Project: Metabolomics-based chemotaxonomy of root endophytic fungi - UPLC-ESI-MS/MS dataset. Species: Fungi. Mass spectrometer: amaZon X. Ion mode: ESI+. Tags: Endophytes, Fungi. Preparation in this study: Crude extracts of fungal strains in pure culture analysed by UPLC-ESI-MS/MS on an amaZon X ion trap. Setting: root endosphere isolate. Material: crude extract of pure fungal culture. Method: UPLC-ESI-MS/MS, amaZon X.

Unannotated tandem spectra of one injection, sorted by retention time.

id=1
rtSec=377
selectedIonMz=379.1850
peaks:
1) (362.131,14)
2) (361.158,82)
3) (359.135,23)
4) (347.150,14)
5) (344.139,29)
6) (343.163,100)
7) (329.135,11)
8) (325.162,37)
9) (315.174,12)
10) (307.199,13)
11) (297.129,15)
12) (219.156,15)
13) (215.058,19)
14) (201.035,17)

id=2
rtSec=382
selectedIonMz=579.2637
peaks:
1) (562.009,5)
2) (560.991,17)
3) (543.037,5)
4) (535.002,5)
5) (534.014,31)
6) (533.025,100)
7) (517.056,13)
8) (515.037,9)
9) (499.077,6)
10) (487.037,9)
11) (473.096,11)
12) (472.077,5)
13) (471.063,15)
14) (445.079,5)

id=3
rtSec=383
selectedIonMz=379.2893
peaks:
1) (361.160,48)
2) (360.192,9)
3) (359.177,38)
4) (348.206,14)
5) (347.186,100)
6) (343.177,34)
7) (341.149,9)
8) (330.218,8)
9) (329.183,44)
10) (327.214,6)
11) (325.151,10)
12) (311.153,13)
13) (309.204,6)
14) (215.129,6)

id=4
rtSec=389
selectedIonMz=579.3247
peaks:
1) (562.035,16)
2) (561.036,42)
3) (560.073,11)
4) (543.040,13)
5) (535.021,9)
6) (534.028,35)
7) (533.044,100)
8) (517.074,19)
9) (515.052,10)
10) (505.043,9)
11) (499.068,9)
12) (487.041,8)
13) (473.066,19)
14) (471.040,18)

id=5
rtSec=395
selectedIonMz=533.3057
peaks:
1) (515.977,33)
2) (515.006,100)
3) (498.052,29)
4) (497.041,98)
5) (490.071,13)
6) (489.071,40)
7) (488.080,9)
8) (487.076,21)
9) (472.018,11)
10) (471.057,47)
11) (469.036,12)
12) (454.030,14)
13) (453.054,35)
14) (285.001,47)

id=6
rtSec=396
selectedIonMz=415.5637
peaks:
1) (399.152,4)
2) (397.156,3)
3) (358.173,5)
4) (330.140,5)
5) (313.118,6)
6) (312.104,35)
7) (303.093,15)
8) (302.119,100)
9) (238.115,6)
10) (217.079,3)
11) (199.086,4)

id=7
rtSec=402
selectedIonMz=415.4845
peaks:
1) (397.260,3)
2) (358.170,7)
3) (331.144,2)
4) (330.139,11)
5) (313.134,18)
6) (312.140,64)
7) (303.090,16)
8) (302.139,100)
9) (238.160,11)
10) (217.118,6)
11) (199.135,12)
12) (189.108,2)
13) (171.179,4)

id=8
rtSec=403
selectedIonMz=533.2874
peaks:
1) (516.024,13)
2) (515.022,39)
3) (514.077,100)
4) (498.000,4)
5) (497.061,9)
6) (487.025,2)
7) (486.088,4)
8) (471.068,7)
9) (453.074,6)
10) (449.078,3)
11) (416.142,3)
12) (415.228,16)
13) (284.996,5)

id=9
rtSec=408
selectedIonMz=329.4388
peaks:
1) (312.116,27)
2) (311.155,100)
3) (294.100,12)
4) (293.161,61)
5) (287.110,9)
6) (275.191,11)
7) (251.194,10)
8) (247.110,14)
9) (189.147,18)
10) (187.154,21)
11) (185.098,10)
12) (147.147,14)
13) (145.056,9)
14) (119.109,9)

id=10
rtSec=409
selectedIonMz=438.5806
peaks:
1) (421.117,7)
2) (419.119,5)
3) (412.217,5)
4) (411.177,21)
5) (409.217,7)
6) (404.211,22)
7) (403.184,100)
8) (402.185,6)
9) (401.172,26)
10) (382.123,10)
11) (354.175,3)
12) (312.125,5)
13) (307.115,6)
14) (306.140,12)

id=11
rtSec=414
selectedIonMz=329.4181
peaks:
1) (312.176,19)
2) (311.152,100)
3) (294.160,9)
4) (293.150,49)
5) (273.124,21)
6) (255.112,13)
7) (251.140,12)
8) (247.088,11)
9) (237.097,9)
10) (201.138,9)
11) (189.155,9)
12) (187.185,19)
13) (161.065,8)
14) (147.155,13)

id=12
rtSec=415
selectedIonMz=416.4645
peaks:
1) (358.171,7)
2) (331.140,4)
3) (330.166,10)
4) (313.139,11)
5) (312.139,64)
6) (305.074,8)
7) (304.115,66)
8) (303.123,19)
9) (302.112,100)
10) (238.127,8)
11) (219.067,11)
12) (217.081,6)
13) (199.110,10)
14) (134.122,7)

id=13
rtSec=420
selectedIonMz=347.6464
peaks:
1) (331.173,8)
2) (330.154,25)
3) (329.173,100)
4) (313.196,4)
5) (312.186,3)
6) (311.190,11)
7) (293.140,3)
8) (251.144,8)
9) (247.078,2)
10) (221.108,24)
11) (203.077,6)
12) (189.148,2)
13) (187.121,3)
14) (185.127,5)

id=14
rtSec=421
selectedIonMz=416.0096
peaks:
1) (397.194,4)
2) (358.117,5)
3) (330.103,6)
4) (313.144,12)
5) (312.132,65)
6) (304.134,33)
7) (303.163,10)
8) (302.095,100)
9) (238.138,13)
10) (219.114,8)
11) (218.167,3)
12) (217.068,5)
13) (199.105,11)
14) (134.146,4)

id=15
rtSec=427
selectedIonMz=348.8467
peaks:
1) (331.180,34)
2) (330.215,20)
3) (329.187,80)
4) (313.187,25)
5) (295.184,20)
6) (251.135,40)
7) (233.112,12)
8) (222.107,17)
9) (221.100,100)
10) (213.126,9)
11) (209.134,11)
12) (203.106,29)
13) (185.089,24)
14) (123.104,9)

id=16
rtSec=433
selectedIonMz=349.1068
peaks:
1) (331.182,37)
2) (330.174,17)
3) (329.171,100)
4) (313.173,22)
5) (311.160,22)
6) (295.144,10)
7) (289.109,7)
8) (251.091,20)
9) (233.125,12)
10) (221.088,66)
11) (203.112,18)
12) (189.132,6)
13) (185.070,16)
14) (183.080,8)

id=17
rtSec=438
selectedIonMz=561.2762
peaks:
1) (544.019,32)
2) (543.039,84)
3) (526.021,35)
4) (525.029,89)
5) (516.052,23)
6) (515.042,100)
7) (502.068,9)
8) (501.039,35)
9) (499.082,9)
10) (498.051,17)
11) (497.036,42)
12) (341.989,11)
13) (341.002,50)
14) (313.011,11)

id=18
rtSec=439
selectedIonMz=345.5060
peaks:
1) (328.190,13)
2) (327.143,100)
3) (326.212,7)
4) (310.112,7)
5) (309.144,45)
6) (299.146,16)
7) (291.116,11)
8) (288.137,8)
9) (287.113,63)
10) (281.142,8)
11) (269.081,6)
12) (187.117,8)
13) (185.102,12)
14) (145.107,11)

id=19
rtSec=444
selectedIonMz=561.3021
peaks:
1) (545.023,17)
2) (544.049,33)
3) (543.030,100)
4) (526.007,29)
5) (525.022,80)
6) (517.053,24)
7) (516.027,20)
8) (515.055,87)
9) (501.043,30)
10) (499.043,17)
11) (498.072,13)
12) (497.044,54)
13) (340.985,49)
14) (203.087,11)

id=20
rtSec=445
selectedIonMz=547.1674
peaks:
1) (531.031,10)
2) (530.019,28)
3) (529.002,100)
4) (511.021,33)
5) (503.060,18)
6) (501.032,16)
7) (485.029,37)
8) (483.055,17)
9) (470.015,10)
10) (469.052,32)
11) (467.068,21)
12) (275.031,79)
13) (273.031,22)
14) (217.007,11)

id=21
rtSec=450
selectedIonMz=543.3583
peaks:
1) (526.011,13)
2) (525.000,46)
3) (516.044,12)
4) (515.044,36)
5) (499.066,7)
6) (497.064,9)
7) (468.994,6)
8) (299.991,13)
9) (299.027,83)
10) (297.010,23)
11) (246.024,17)
12) (245.036,100)
13) (203.034,31)
14) (175.043,17)

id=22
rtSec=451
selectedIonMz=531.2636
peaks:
1) (514.057,9)
2) (513.017,28)
3) (488.078,6)
4) (487.054,28)
5) (486.040,7)
6) (485.013,9)
7) (467.060,11)
8) (445.024,16)
9) (315.017,7)
10) (273.010,41)
11) (260.001,18)
12) (258.999,100)
13) (241.033,6)
14) (217.024,19)

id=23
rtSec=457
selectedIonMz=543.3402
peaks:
1) (526.941,5)
2) (525.991,12)
3) (525.021,34)
4) (516.039,10)
5) (515.029,33)
6) (497.082,6)
7) (299.973,14)
8) (298.985,66)
9) (297.962,6)
10) (297.009,22)
11) (246.022,10)
12) (245.002,100)
13) (202.988,24)
14) (175.032,12)

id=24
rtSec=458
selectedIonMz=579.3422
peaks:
1) (561.041,32)
2) (544.008,24)
3) (543.035,39)
4) (515.017,29)
5) (499.020,40)
6) (498.049,33)
7) (497.043,100)
8) (481.064,32)
9) (471.077,23)
10) (354.998,25)
11) (310.991,28)
12) (259.003,40)
13) (219.010,42)
14) (191.021,17)

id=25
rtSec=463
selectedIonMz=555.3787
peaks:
1) (539.981,4)
2) (529.046,7)
3) (528.020,33)
4) (527.032,100)
5) (513.020,9)
6) (512.020,10)
7) (511.040,12)
8) (484.015,6)
9) (483.091,11)
10) (470.069,9)
11) (469.063,18)
12) (451.044,20)
13) (441.068,8)
14) (437.078,16)

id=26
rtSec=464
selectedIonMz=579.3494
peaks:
1) (560.972,73)
2) (560.151,19)
3) (544.035,28)
4) (543.038,100)
5) (533.038,34)
6) (524.997,26)
7) (515.018,37)
8) (500.991,18)
9) (499.069,63)
10) (497.021,73)
11) (481.047,18)
12) (355.017,19)
13) (259.006,26)
14) (219.009,22)

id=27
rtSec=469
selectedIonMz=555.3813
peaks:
1) (540.015,4)
2) (529.032,6)
3) (527.989,27)
4) (527.029,100)
5) (513.009,7)
6) (512.018,5)
7) (511.050,10)
8) (483.073,14)
9) (470.027,4)
10) (469.048,15)
11) (451.039,12)
12) (441.049,7)
13) (438.019,5)
14) (437.049,15)

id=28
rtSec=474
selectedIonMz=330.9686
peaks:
1) (314.146,22)
2) (313.164,100)
3) (312.115,3)
4) (311.153,13)
5) (296.152,7)
6) (295.149,32)
7) (293.174,5)
8) (277.169,5)
9) (267.174,3)
10) (253.138,3)
11) (221.089,4)
12) (191.153,8)
13) (189.134,12)
14) (187.090,4)

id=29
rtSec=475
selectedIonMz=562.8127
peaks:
1) (545.990,34)
2) (545.054,100)
3) (544.129,4)
4) (543.121,12)
5) (528.031,3)
6) (527.048,7)
7) (526.048,2)
8) (525.053,7)
9) (500.090,3)
10) (499.083,10)
11) (481.052,5)

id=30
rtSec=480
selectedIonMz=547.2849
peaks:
1) (530.038,15)
2) (529.010,78)
3) (511.980,15)
4) (511.031,40)
5) (502.037,35)
6) (500.996,82)
7) (485.046,19)
8) (484.029,30)
9) (483.035,100)
10) (479.059,15)
11) (461.039,60)
12) (324.984,38)
13) (275.007,38)
14) (272.994,16)

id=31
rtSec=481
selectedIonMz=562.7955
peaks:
1) (546.024,41)
2) (545.037,100)
3) (544.032,7)
4) (543.046,28)
5) (527.952,3)
6) (527.048,8)
7) (526.037,5)
8) (525.033,13)
9) (515.069,5)
10) (501.058,3)
11) (500.058,4)
12) (499.061,12)
13) (497.048,8)
14) (481.072,7)

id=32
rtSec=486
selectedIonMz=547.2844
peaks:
1) (530.011,25)
2) (529.031,83)
3) (511.958,33)
4) (510.993,100)
5) (502.001,27)
6) (501.031,72)
7) (484.042,21)
8) (483.032,82)
9) (467.003,34)
10) (461.026,35)
11) (275.065,24)
12) (273.033,40)
13) (271.032,18)
14) (243.034,53)

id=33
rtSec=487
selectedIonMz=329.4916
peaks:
1) (312.129,20)
2) (311.155,100)
3) (294.209,14)
4) (293.172,47)
5) (287.180,12)
6) (273.139,16)
7) (269.081,11)
8) (251.087,13)
9) (247.049,10)
10) (189.151,17)
11) (187.118,39)
12) (185.102,9)
13) (147.119,16)
14) (145.084,25)

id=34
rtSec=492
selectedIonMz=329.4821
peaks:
1) (312.160,15)
2) (311.164,100)
3) (294.104,8)
4) (293.124,42)
5) (287.071,9)
6) (275.185,9)
7) (273.169,14)
8) (255.093,12)
9) (251.069,13)
10) (201.163,13)
11) (189.205,8)
12) (187.133,36)
13) (147.094,14)
14) (145.083,10)

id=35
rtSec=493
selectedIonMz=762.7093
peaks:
1) (746.242,39)
2) (745.254,64)
3) (744.310,100)
4) (743.323,29)
5) (742.290,30)
6) (735.061,26)
7) (556.065,45)
8) (554.110,26)
9) (417.081,24)
10) (401.196,20)
11) (398.102,20)
12) (383.169,20)
13) (372.190,22)
14) (371.224,48)

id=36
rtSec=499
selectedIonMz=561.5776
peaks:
1) (545.008,10)
2) (544.016,36)
3) (543.026,100)
4) (526.067,13)
5) (525.046,35)
6) (515.057,20)
7) (500.072,11)
8) (499.078,47)
9) (498.037,17)
10) (497.044,42)
11) (482.071,11)
12) (481.078,34)
13) (471.085,9)
14) (273.023,11)

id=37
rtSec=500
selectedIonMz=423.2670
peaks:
1) (406.240,43)
2) (405.241,100)
3) (404.271,32)
4) (403.279,23)
5) (395.273,17)
6) (387.186,16)
7) (379.250,20)
8) (363.192,18)
9) (353.112,22)
10) (348.200,15)
11) (324.319,17)
12) (285.057,17)
13) (283.131,25)
14) (232.045,25)

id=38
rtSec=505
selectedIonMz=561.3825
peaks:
1) (544.013,30)
2) (543.037,100)
3) (526.013,8)
4) (525.023,32)
5) (516.015,7)
6) (515.043,25)
7) (500.015,13)
8) (499.049,47)
9) (498.045,18)
10) (497.041,43)
11) (482.089,12)
12) (481.042,36)
13) (471.068,8)
14) (273.017,10)

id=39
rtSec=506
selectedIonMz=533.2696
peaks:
1) (516.990,7)
2) (515.998,32)
3) (515.037,100)
4) (498.072,4)
5) (497.066,11)
6) (489.063,9)
7) (471.070,5)
8) (470.063,4)
9) (469.041,9)
10) (456.079,3)
11) (454.096,4)
12) (453.094,8)
13) (218.976,3)

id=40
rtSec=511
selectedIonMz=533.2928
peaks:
1) (517.024,6)
2) (516.026,27)
3) (515.037,100)
4) (498.026,4)
5) (496.998,10)
6) (489.042,5)
7) (472.054,2)
8) (471.116,4)
9) (470.024,3)
10) (469.076,12)
11) (456.068,2)
12) (454.066,3)
13) (453.041,7)
14) (218.983,2)

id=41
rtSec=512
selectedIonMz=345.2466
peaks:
1) (327.185,20)
2) (326.181,21)
3) (325.199,100)
4) (312.180,18)
5) (311.169,87)
6) (293.142,65)
7) (287.163,21)
8) (283.213,31)
9) (235.141,17)
10) (201.151,16)
11) (189.152,20)
12) (187.150,40)
13) (147.116,14)
14) (145.121,16)

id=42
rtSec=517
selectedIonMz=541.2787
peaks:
1) (526.980,5)
2) (525.993,8)
3) (515.048,6)
4) (514.007,26)
5) (513.011,79)
6) (501.020,5)
7) (500.011,30)
8) (499.013,100)
9) (498.035,6)
10) (485.987,7)
11) (485.045,24)
12) (471.028,4)
13) (469.986,3)
14) (443.054,3)

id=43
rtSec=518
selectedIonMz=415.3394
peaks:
1) (398.226,3)
2) (397.187,12)
3) (295.072,34)
4) (279.110,10)
5) (278.028,3)
6) (277.053,12)
7) (259.041,8)
8) (247.036,10)
9) (151.019,5)
10) (133.042,15)
11) (127.041,11)
12) (120.094,11)
13) (119.112,100)
14) (117.113,6)

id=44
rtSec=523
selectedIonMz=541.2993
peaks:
1) (526.974,3)
2) (525.956,11)
3) (515.034,5)
4) (514.017,27)
5) (513.005,100)
6) (501.013,7)
7) (500.011,29)
8) (498.996,97)
9) (498.036,8)
10) (487.115,3)
11) (486.050,9)
12) (485.044,27)
13) (471.090,3)
14) (470.019,5)

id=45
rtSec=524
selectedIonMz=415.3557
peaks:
1) (398.291,7)
2) (397.171,19)
3) (312.154,3)
4) (295.037,39)
5) (278.981,8)
6) (277.017,12)
7) (259.018,4)
8) (247.834,5)
9) (247.063,4)
10) (151.060,3)
11) (133.086,14)
12) (127.107,7)
13) (120.085,8)
14) (119.105,100)

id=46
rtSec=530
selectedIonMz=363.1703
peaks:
1) (345.154,19)
2) (344.167,24)
3) (343.190,100)
4) (329.134,10)
5) (325.194,26)
6) (313.290,6)
7) (311.163,32)
8) (293.150,11)
9) (283.097,6)
10) (265.117,6)
11) (235.092,21)
12) (203.041,6)
13) (189.146,9)
14) (187.114,9)

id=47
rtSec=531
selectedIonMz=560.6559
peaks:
1) (543.999,26)
2) (543.003,100)
3) (542.183,32)
4) (541.133,47)
5) (532.004,15)
6) (531.021,44)
7) (525.017,31)
8) (515.071,40)
9) (513.026,24)
10) (500.078,14)
11) (499.069,40)
12) (497.063,52)
13) (482.078,18)
14) (481.072,24)

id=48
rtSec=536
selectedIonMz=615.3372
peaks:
1) (599.049,32)
2) (598.024,51)
3) (597.136,100)
4) (596.166,62)
5) (586.140,10)
6) (581.218,14)
7) (580.139,12)
8) (579.056,20)
9) (568.107,11)
10) (541.136,13)
11) (540.185,16)
12) (481.138,10)
13) (285.038,9)
14) (201.159,14)

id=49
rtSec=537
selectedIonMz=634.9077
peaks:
1) (618.184,24)
2) (617.168,100)
3) (616.178,30)
4) (615.185,85)
5) (600.190,10)
6) (599.180,46)
7) (598.263,10)
8) (597.165,11)
9) (581.189,8)
10) (327.072,6)
11) (287.036,7)
12) (273.085,7)
13) (271.002,6)
14) (221.220,7)

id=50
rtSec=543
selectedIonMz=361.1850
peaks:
1) (343.176,77)
2) (329.164,34)
3) (326.182,11)
4) (325.178,61)
5) (312.186,16)
6) (311.158,100)
7) (301.159,15)
8) (297.235,11)
9) (293.165,42)
10) (283.170,24)
11) (265.180,14)
12) (191.134,10)
13) (189.141,14)
14) (187.142,12)

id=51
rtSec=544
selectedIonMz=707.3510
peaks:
1) (691.086,12)
2) (690.110,32)
3) (689.140,100)
4) (688.092,54)
5) (687.109,99)
6) (673.035,7)
7) (672.103,8)
8) (671.155,15)
9) (669.151,5)
10) (561.409,8)
11) (560.377,18)
12) (525.049,7)
13) (524.110,8)
14) (398.357,7)

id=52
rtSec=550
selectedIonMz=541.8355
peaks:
1) (526.044,25)
2) (525.023,69)
3) (524.029,41)
4) (522.966,23)
5) (515.043,7)
6) (514.025,27)
7) (513.026,100)
8) (501.029,13)
9) (500.000,39)
10) (499.022,96)
11) (498.011,9)
12) (497.105,4)
13) (486.010,9)
14) (485.026,28)

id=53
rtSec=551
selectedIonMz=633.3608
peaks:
1) (617.154,7)
2) (616.123,35)
3) (615.130,100)
4) (614.183,12)
5) (613.139,7)
6) (599.185,7)
7) (598.165,10)
8) (597.146,26)
9) (587.132,6)
10) (579.117,6)
11) (575.140,20)
12) (557.120,12)
13) (343.132,10)
14) (273.044,6)

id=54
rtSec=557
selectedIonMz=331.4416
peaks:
1) (314.125,9)
2) (313.163,100)
3) (296.210,10)
4) (295.187,50)
5) (277.153,8)
6) (257.150,4)
7) (253.109,6)
8) (235.214,3)
9) (223.095,3)
10) (203.061,3)
11) (191.160,6)
12) (189.151,13)
13) (187.153,3)
14) (159.108,4)

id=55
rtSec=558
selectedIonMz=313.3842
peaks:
1) (296.194,20)
2) (295.170,100)
3) (294.270,81)
4) (278.192,9)
5) (277.208,23)
6) (276.255,9)
7) (267.246,14)
8) (253.103,12)
9) (235.113,11)
10) (191.146,7)
11) (189.167,16)
12) (187.074,10)
13) (185.090,7)
14) (161.105,7)

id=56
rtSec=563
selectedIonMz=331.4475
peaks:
1) (314.208,15)
2) (313.155,100)
3) (296.165,8)
4) (295.167,59)
5) (277.139,7)
6) (275.139,4)
7) (223.112,4)
8) (221.087,7)
9) (201.100,6)
10) (191.128,8)
11) (189.186,10)
12) (187.119,4)
13) (185.124,4)
14) (161.088,4)

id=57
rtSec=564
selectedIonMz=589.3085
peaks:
1) (573.079,5)
2) (572.024,24)
3) (571.055,100)
4) (561.041,3)
5) (558.061,4)
6) (557.048,18)
7) (545.061,2)
8) (543.106,2)
9) (539.088,2)
10) (486.066,2)
11) (344.055,2)
12) (327.080,2)
13) (243.048,3)

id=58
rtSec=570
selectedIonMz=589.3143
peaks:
1) (573.055,6)
2) (572.064,31)
3) (571.068,100)
4) (570.155,3)
5) (561.073,5)
6) (558.062,4)
7) (557.029,12)
8) (545.046,4)
9) (543.066,3)
10) (538.963,2)
11) (530.132,2)
12) (529.004,3)
13) (286.977,2)
14) (283.089,3)

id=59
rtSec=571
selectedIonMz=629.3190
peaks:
1) (613.067,8)
2) (612.124,28)
3) (611.128,100)
4) (610.168,5)
5) (600.154,6)
6) (599.221,5)
7) (594.061,10)
8) (593.084,35)
9) (585.021,5)
10) (583.144,13)
11) (575.167,10)
12) (571.104,12)
13) (567.103,10)
14) (553.077,7)

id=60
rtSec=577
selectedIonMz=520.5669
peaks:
1) (504.185,4)
2) (503.270,21)
3) (502.288,100)
4) (185.029,7)
5) (184.036,92)

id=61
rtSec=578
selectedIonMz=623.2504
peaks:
1) (604.231,22)
2) (603.163,61)
3) (585.145,28)
4) (569.166,56)
5) (552.163,14)
6) (551.171,72)
7) (495.224,52)
8) (477.222,35)
9) (424.176,13)
10) (423.182,100)
11) (369.127,37)
12) (349.194,57)
13) (331.203,22)
14) (329.265,14)

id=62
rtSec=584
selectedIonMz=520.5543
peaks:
1) (504.367,4)
2) (503.277,24)
3) (502.284,100)
4) (410.069,5)
5) (365.127,3)
6) (184.967,2)
7) (184.035,69)

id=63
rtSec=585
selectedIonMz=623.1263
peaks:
1) (605.246,21)
2) (604.131,30)
3) (603.133,40)
4) (589.014,15)
5) (586.179,13)
6) (585.141,17)
7) (569.144,15)
8) (551.250,21)
9) (495.242,18)
10) (423.155,33)
11) (369.174,16)
12) (349.181,26)
13) (276.055,19)
14) (275.017,100)

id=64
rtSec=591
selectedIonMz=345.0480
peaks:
1) (327.178,76)
2) (326.349,73)
3) (325.163,34)
4) (313.184,60)
5) (300.271,100)
6) (295.179,75)
7) (285.128,48)
8) (267.172,90)
9) (243.145,47)
10) (241.078,52)
11) (225.174,34)
12) (203.133,80)
13) (187.108,72)
14) (155.050,71)

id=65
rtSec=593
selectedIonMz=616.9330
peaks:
1) (600.132,33)
2) (599.134,100)
3) (598.178,10)
4) (597.198,20)
5) (582.125,13)
6) (581.113,39)
7) (559.084,10)
8) (553.128,9)
9) (515.152,9)
10) (383.112,9)
11) (345.166,9)
12) (343.177,12)
13) (327.168,12)
14) (309.209,10)

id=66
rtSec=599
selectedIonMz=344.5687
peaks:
1) (333.178,3)
2) (327.209,5)
3) (325.292,3)
4) (301.289,20)
5) (300.271,87)
6) (298.260,6)
7) (295.092,3)
8) (293.168,4)
9) (203.256,3)
10) (162.959,3)
11) (121.076,3)
12) (120.095,100)
13) (117.972,4)
14) (102.097,51)

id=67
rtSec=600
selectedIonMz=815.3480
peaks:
1) (799.126,9)
2) (798.095,56)
3) (797.122,100)
4) (796.201,28)
5) (795.203,8)
6) (780.139,12)
7) (779.138,13)
8) (525.130,10)
9) (524.094,23)
10) (523.062,4)
11) (522.084,3)
12) (508.091,5)
13) (507.102,12)
14) (506.098,16)

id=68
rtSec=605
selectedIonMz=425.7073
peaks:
1) (409.284,12)
2) (407.260,50)
3) (389.232,19)
4) (285.152,51)
5) (268.134,13)
6) (267.140,100)
7) (245.131,44)
8) (244.120,69)
9) (243.104,40)
10) (227.110,14)
11) (223.166,12)
12) (209.128,45)
13) (197.109,12)
14) (187.124,14)

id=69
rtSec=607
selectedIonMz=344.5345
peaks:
1) (342.325,20)
2) (327.181,24)
3) (326.301,29)
4) (325.183,51)
5) (311.154,87)
6) (300.326,31)
7) (293.150,18)
8) (257.193,16)
9) (201.143,22)
10) (187.052,16)
11) (186.241,100)
12) (185.181,15)
13) (184.196,36)
14) (120.107,73)

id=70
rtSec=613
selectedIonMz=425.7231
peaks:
1) (411.009,18)
2) (409.288,15)
3) (407.277,25)
4) (398.082,22)
5) (383.011,26)
6) (367.041,8)
7) (355.039,98)
8) (352.042,8)
9) (327.046,63)
10) (315.050,100)
11) (314.052,18)
12) (267.184,15)
13) (244.140,8)
14) (243.131,8)

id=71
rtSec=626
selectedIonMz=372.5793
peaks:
1) (355.300,8)
2) (354.318,36)
3) (336.334,10)
4) (301.269,12)
5) (300.269,100)
6) (283.198,9)
7) (282.232,33)
8) (266.269,3)
9) (265.214,3)
10) (151.154,2)
11) (117.140,10)
12) (116.106,80)

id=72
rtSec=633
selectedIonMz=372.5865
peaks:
1) (355.274,6)
2) (354.324,37)
3) (353.307,14)
4) (336.285,8)
5) (335.291,4)
6) (310.249,15)
7) (301.212,14)
8) (300.260,100)
9) (284.272,11)
10) (283.274,69)
11) (282.283,47)
12) (265.133,5)
13) (117.151,8)
14) (116.104,66)

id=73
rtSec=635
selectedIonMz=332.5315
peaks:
1) (314.215,18)
2) (313.179,100)
3) (296.161,12)
4) (295.184,53)
5) (277.165,7)
6) (267.204,4)
7) (253.135,5)
8) (249.141,4)
9) (235.164,4)
10) (223.127,4)
11) (221.094,8)
12) (191.142,8)
13) (189.138,12)
14) (149.135,3)

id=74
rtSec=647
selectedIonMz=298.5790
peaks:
1) (280.038,52)
2) (279.146,100)
3) (278.206,8)
4) (263.147,8)
5) (261.258,19)
6) (251.053,7)
7) (195.210,8)
8) (183.210,9)
9) (183.065,28)
10) (163.155,10)
11) (161.147,10)
12) (158.147,7)
13) (125.084,7)
14) (120.941,10)

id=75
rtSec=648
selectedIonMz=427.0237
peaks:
1) (410.265,27)
2) (409.273,100)
3) (391.256,14)
4) (339.194,34)
5) (325.216,13)
6) (287.201,24)
7) (285.174,22)
8) (284.171,16)
9) (283.181,17)
10) (271.151,23)
11) (269.170,15)
12) (267.133,14)
13) (261.121,24)
14) (123.131,13)

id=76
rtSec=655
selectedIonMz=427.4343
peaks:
1) (410.326,32)
2) (409.273,100)
3) (382.206,10)
4) (369.260,13)
5) (339.208,27)
6) (321.202,9)
7) (303.353,8)
8) (287.159,19)
9) (285.154,16)
10) (284.207,12)
11) (283.203,17)
12) (271.057,15)
13) (261.087,15)
14) (203.087,8)

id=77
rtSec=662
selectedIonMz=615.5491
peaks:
1) (599.172,75)
2) (598.158,27)
3) (597.168,100)
4) (581.195,15)
5) (580.198,14)
6) (579.114,26)
7) (563.154,10)
8) (533.109,11)
9) (479.103,53)
10) (453.082,61)
11) (435.053,10)
12) (421.023,20)
13) (393.006,11)
14) (201.113,14)

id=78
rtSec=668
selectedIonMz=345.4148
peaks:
1) (328.223,26)
2) (327.177,90)
3) (314.197,17)
4) (313.144,59)
5) (296.143,14)
6) (295.145,100)
7) (285.155,8)
8) (277.168,18)
9) (267.193,18)
10) (235.073,15)
11) (201.091,14)
12) (191.135,15)
13) (189.062,12)
14) (187.140,8)

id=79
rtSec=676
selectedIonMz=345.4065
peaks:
1) (327.163,100)
2) (326.279,55)
3) (313.146,65)
4) (309.225,11)
5) (296.172,11)
6) (295.155,88)
7) (285.171,10)
8) (277.149,12)
9) (237.139,13)
10) (235.087,10)
11) (213.073,10)
12) (191.121,19)
13) (189.130,15)
14) (161.037,18)

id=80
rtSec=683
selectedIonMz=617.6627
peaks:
1) (601.303,11)
2) (600.101,30)
3) (599.192,100)
4) (598.157,62)
5) (582.150,15)
6) (581.150,58)
7) (571.196,15)
8) (563.138,14)
9) (561.154,14)
10) (553.171,12)
11) (499.301,36)
12) (397.053,11)
13) (379.015,11)
14) (203.192,20)

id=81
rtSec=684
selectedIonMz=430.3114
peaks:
1) (412.312,25)
2) (411.281,69)
3) (410.302,15)
4) (399.250,5)
5) (393.229,7)
6) (392.276,5)
7) (370.232,4)
8) (367.258,6)
9) (366.183,18)
10) (354.164,3)
11) (319.129,3)
12) (312.289,16)
13) (311.301,100)
14) (310.248,6)

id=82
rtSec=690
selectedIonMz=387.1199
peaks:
1) (369.241,100)
2) (368.262,55)
3) (367.269,47)
4) (359.136,28)
5) (341.215,45)
6) (325.199,33)
7) (323.174,34)
8) (303.174,22)
9) (283.153,25)
10) (181.073,30)
11) (175.166,16)
12) (163.141,40)
13) (149.124,51)
14) (134.176,15)

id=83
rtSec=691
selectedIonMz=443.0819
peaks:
1) (426.298,41)
2) (425.266,100)
3) (424.304,16)
4) (423.267,35)
5) (413.282,31)
6) (408.327,14)
7) (407.263,60)
8) (317.212,29)
9) (277.150,21)
10) (221.108,19)
11) (205.151,43)
12) (153.054,52)
13) (149.131,11)
14) (135.079,23)

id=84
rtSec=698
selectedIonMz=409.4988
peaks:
1) (391.235,35)
2) (378.123,14)
3) (335.121,16)
4) (334.112,35)
5) (321.205,31)
6) (310.220,13)
7) (309.211,51)
8) (295.181,22)
9) (268.114,25)
10) (267.157,100)
11) (265.148,16)
12) (263.157,13)
13) (213.118,36)
14) (195.093,16)

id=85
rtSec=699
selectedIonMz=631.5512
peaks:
1) (615.127,8)
2) (614.120,24)
3) (613.130,100)
4) (597.163,5)
5) (596.198,8)
6) (595.137,24)
7) (577.137,5)
8) (573.103,6)
9) (555.144,9)
10) (519.177,6)
11) (479.090,6)
12) (455.080,4)
13) (453.051,16)
14) (393.039,4)

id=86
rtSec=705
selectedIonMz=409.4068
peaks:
1) (391.280,68)
2) (390.251,24)
3) (389.250,25)
4) (339.225,16)
5) (321.145,24)
6) (309.151,36)
7) (295.169,19)
8) (268.160,33)
9) (267.141,100)
10) (265.051,17)
11) (263.198,18)
12) (249.192,19)
13) (213.137,17)
14) (173.098,21)

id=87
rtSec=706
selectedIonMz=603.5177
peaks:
1) (599.184,9)
2) (586.194,30)
3) (585.167,100)
4) (568.123,15)
5) (567.133,55)
6) (401.068,11)
7) (331.171,10)
8) (329.168,17)
9) (313.207,22)
10) (311.148,10)
11) (295.178,10)
12) (293.164,10)
13) (275.019,24)
14) (203.181,27)

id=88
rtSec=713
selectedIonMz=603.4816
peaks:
1) (587.253,15)
2) (586.230,38)
3) (585.136,100)
4) (567.211,28)
5) (440.191,13)
6) (439.227,15)
7) (375.154,13)
8) (334.167,40)
9) (332.116,36)
10) (331.085,13)
11) (329.241,19)
12) (311.146,17)
13) (274.994,13)
14) (203.206,13)

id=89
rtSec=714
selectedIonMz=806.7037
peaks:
1) (787.292,5)
2) (725.324,3)
3) (647.268,8)
4) (646.265,35)
5) (645.224,100)
6) (547.145,4)
7) (546.185,13)
8) (545.197,34)
9) (402.179,4)
10) (386.215,3)
11) (385.155,17)
12) (384.158,90)
13) (267.079,5)
14) (266.080,14)

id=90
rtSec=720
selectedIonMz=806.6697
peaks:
1) (789.317,5)
2) (788.281,10)
3) (787.382,19)
4) (786.471,6)
5) (786.247,10)
6) (708.353,8)
7) (707.453,8)
8) (646.251,30)
9) (645.265,100)
10) (546.159,9)
11) (545.202,36)
12) (385.157,17)
13) (384.157,89)
14) (266.063,12)

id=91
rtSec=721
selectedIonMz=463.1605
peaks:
1) (445.236,100)
2) (444.989,34)
3) (443.325,80)
4) (442.884,35)
5) (425.278,57)
6) (368.167,36)
7) (349.130,39)
8) (344.961,31)
9) (337.113,31)
10) (305.080,69)
11) (255.127,33)
12) (241.126,47)
13) (240.903,49)
14) (155.165,31)
